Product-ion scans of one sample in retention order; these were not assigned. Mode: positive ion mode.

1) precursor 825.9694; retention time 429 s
110.901; 7
229.926; 19
247.884; 18
262.891; 25
263.908; 16
264.891; 15
291.212; 13
310.343; 7
324.934; 19
339.890; 18
409.902; 13
469.921; 20
497.285; 22
527.359; 21
559.933; 16
561.948; 14
563.091; 15
581.936; 19
593.710; 15
657.015; 10
693.941; 25
747.874; 7
823.454; 14
825.977; 100

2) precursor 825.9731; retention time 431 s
216.930; 34
228.905; 51
243.898; 100
244.089; 72
245.894; 71
264.797; 16
274.954; 33
284.897; 32
299.893; 30
315.937; 46
319.932; 29
337.910; 40
338.932; 34
347.947; 32
420.924; 12
427.920; 42
469.916; 33
510.970; 51
562.912; 52
581.923; 65
582.874; 38
602.980; 32
693.911; 33
705.171; 36
737.284; 26
781.417; 35
821.971; 29
822.541; 19
823.537; 21

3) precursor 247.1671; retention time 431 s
81.072; 21
124.061; 19
124.088; 100
125.165; 4
247.169; 54

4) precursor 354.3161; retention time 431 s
111.113; 29
222.044; 31
271.244; 26
314.299; 29
329.728; 21
331.305; 100
332.306; 59
347.353; 21
349.315; 21
349.333; 30

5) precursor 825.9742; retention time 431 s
198.966; 62
228.914; 100
229.925; 69
245.856; 73
245.888; 75
252.927; 79
263.901; 37
267.983; 61
279.198; 44
291.221; 46
303.833; 58
315.890; 41
328.973; 63
391.703; 42
413.956; 72
427.888; 21
448.906; 46
469.918; 38
515.031; 69
515.286; 34
531.948; 80
539.487; 56
563.970; 63
573.088; 48
579.958; 45
581.941; 52
588.554; 54
611.933; 79
693.950; 77
710.937; 51
714.195; 49
738.406; 59
794.271; 48
823.009; 68
823.505; 31
823.563; 32

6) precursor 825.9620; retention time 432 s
165.917; 11
233.097; 8
245.895; 14
247.888; 7
250.893; 9
256.964; 14
263.907; 10
315.069; 3
357.923; 14
358.903; 8
416.921; 7
427.163; 10
430.761; 3
493.006; 16
496.207; 10
497.270; 25
497.287; 22
498.279; 7
561.871; 9
579.936; 6
581.813; 5
582.922; 10
711.899; 7
711.974; 11
734.981; 9
789.889; 7
821.988; 11
823.044; 9
825.967; 100

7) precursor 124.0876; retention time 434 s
123.093; 11
124.089; 100

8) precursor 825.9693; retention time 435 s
167.920; 22
177.060; 22
209.954; 21
220.280; 6
232.936; 14
247.926; 7
252.925; 21
264.893; 16
267.866; 12
292.935; 10
297.928; 8
299.936; 14
320.927; 11
337.896; 16
353.269; 33
369.245; 25
389.847; 8
421.983; 17
450.828; 9
460.968; 21
497.190; 18
497.280; 6
545.932; 12
570.940; 13
581.942; 26
582.930; 8
675.973; 5
688.352; 6
693.968; 19
823.423; 12
825.962; 100

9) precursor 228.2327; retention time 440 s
181.975; 17
228.232; 100

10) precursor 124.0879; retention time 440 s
123.093; 20
124.029; 12
124.088; 100

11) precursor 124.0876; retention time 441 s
124.035; 10
124.087; 100

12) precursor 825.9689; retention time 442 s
212.913; 13
229.916; 16
245.891; 3
254.969; 10
272.942; 9
299.917; 9
342.929; 10
351.941; 6
392.807; 10
400.311; 5
430.196; 8
453.952; 6
497.988; 11
561.921; 13
584.934; 9
622.962; 16
693.948; 10
695.943; 19
708.097; 6
781.972; 12
802.398; 10
819.231; 6
822.022; 7
825.966; 100

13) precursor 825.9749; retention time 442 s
175.986; 7
247.886; 9
254.929; 9
261.909; 9
266.881; 7
319.891; 9
319.926; 5
330.987; 6
335.913; 8
339.917; 6
355.915; 7
357.897; 7
360.290; 7
433.961; 4
437.049; 9
439.902; 9
443.028; 7
447.921; 9
496.812; 7
504.744; 7
516.748; 5
551.507; 6
560.773; 6
561.923; 6
581.920; 10
583.942; 5
691.781; 6
693.925; 7
693.961; 15
752.334; 9
805.962; 9
821.994; 4
822.034; 12
823.028; 8
823.434; 4
825.968; 100

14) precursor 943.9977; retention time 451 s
203.126; 11
304.936; 16
309.172; 19
319.211; 20
399.208; 10
576.899; 11
642.489; 15
658.670; 16
843.156; 8
851.777; 6
877.815; 5
881.035; 7
940.523; 20
941.290; 10
943.994; 100

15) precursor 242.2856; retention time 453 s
181.135; 100

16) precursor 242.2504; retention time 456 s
241.150; 9
242.177; 12
242.241; 61
242.284; 100

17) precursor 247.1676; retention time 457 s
124.090; 100

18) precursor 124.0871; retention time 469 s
124.089; 100

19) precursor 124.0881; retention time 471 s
123.092; 19
124.035; 22
124.071; 13
124.089; 100

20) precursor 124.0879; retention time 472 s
123.097; 9
124.038; 34
124.088; 100

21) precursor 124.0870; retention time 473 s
109.245; 4
124.087; 100

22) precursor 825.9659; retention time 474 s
176.038; 12
245.888; 6
256.827; 11
263.913; 10
266.000; 12
339.934; 9
431.298; 9
447.921; 8
449.908; 10
472.959; 9
497.215; 6
543.970; 8
547.016; 10
577.482; 6
581.926; 5
583.167; 8
583.924; 15
593.539; 9
692.867; 7
711.887; 13
729.891; 13
739.035; 5
754.472; 11
758.987; 7
764.760; 20
764.928; 7
822.005; 11
823.019; 5
825.961; 100

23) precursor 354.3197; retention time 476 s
117.076; 14
147.075; 5
161.096; 14
224.191; 14
230.131; 19
253.286; 12
259.088; 11
310.169; 19
313.283; 11
313.311; 13
331.302; 100
332.247; 9
332.313; 19
333.321; 13
334.284; 10
335.118; 5
336.342; 14
351.306; 21
354.318; 16

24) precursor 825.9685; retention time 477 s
245.890; 11
247.895; 28
263.914; 28
268.916; 18
303.984; 5
335.903; 23
397.026; 7
449.921; 12
454.940; 20
488.869; 11
508.153; 7
561.921; 19
581.916; 18
693.965; 15
711.972; 11
791.172; 13
813.563; 14
822.020; 14
825.969; 100

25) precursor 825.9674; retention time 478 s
173.018; 5
220.949; 8
243.900; 13
246.929; 9
255.064; 13
280.134; 10
293.137; 13
302.070; 15
320.926; 10
336.879; 8
339.892; 16
348.985; 11
357.901; 6
365.005; 10
379.008; 16
454.074; 9
471.921; 10
553.889; 5
579.947; 18
591.958; 13
622.688; 8
630.968; 5
693.925; 19
693.975; 17
694.953; 11
695.909; 4
707.039; 7
779.723; 14
782.427; 10
800.400; 8
823.488; 4
824.050; 13
825.979; 100

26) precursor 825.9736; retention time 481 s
87.042; 16
160.014; 10
198.978; 4
246.880; 10
252.918; 6
261.173; 6
268.949; 7
286.830; 6
329.114; 10
337.900; 6
369.171; 11
449.923; 10
469.909; 10
477.582; 4
498.041; 5
517.814; 13
566.520; 10
693.958; 11
695.847; 7
805.027; 8
822.512; 5
825.972; 100

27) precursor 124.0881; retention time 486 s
124.034; 26
124.087; 100
124.245; 2

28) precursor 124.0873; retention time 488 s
107.066; 6
116.978; 6
124.088; 100

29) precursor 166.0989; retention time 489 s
81.038; 4
124.090; 14
166.099; 100

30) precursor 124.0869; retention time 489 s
123.095; 7
124.035; 19
124.086; 100

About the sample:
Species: Staphylococcus aureus
Acquired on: maXis
Extract: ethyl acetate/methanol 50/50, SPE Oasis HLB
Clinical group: atopic dermatitis
Material: bacterial isolate extract
Data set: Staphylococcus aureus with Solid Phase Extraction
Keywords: metabolomics, LC-MS
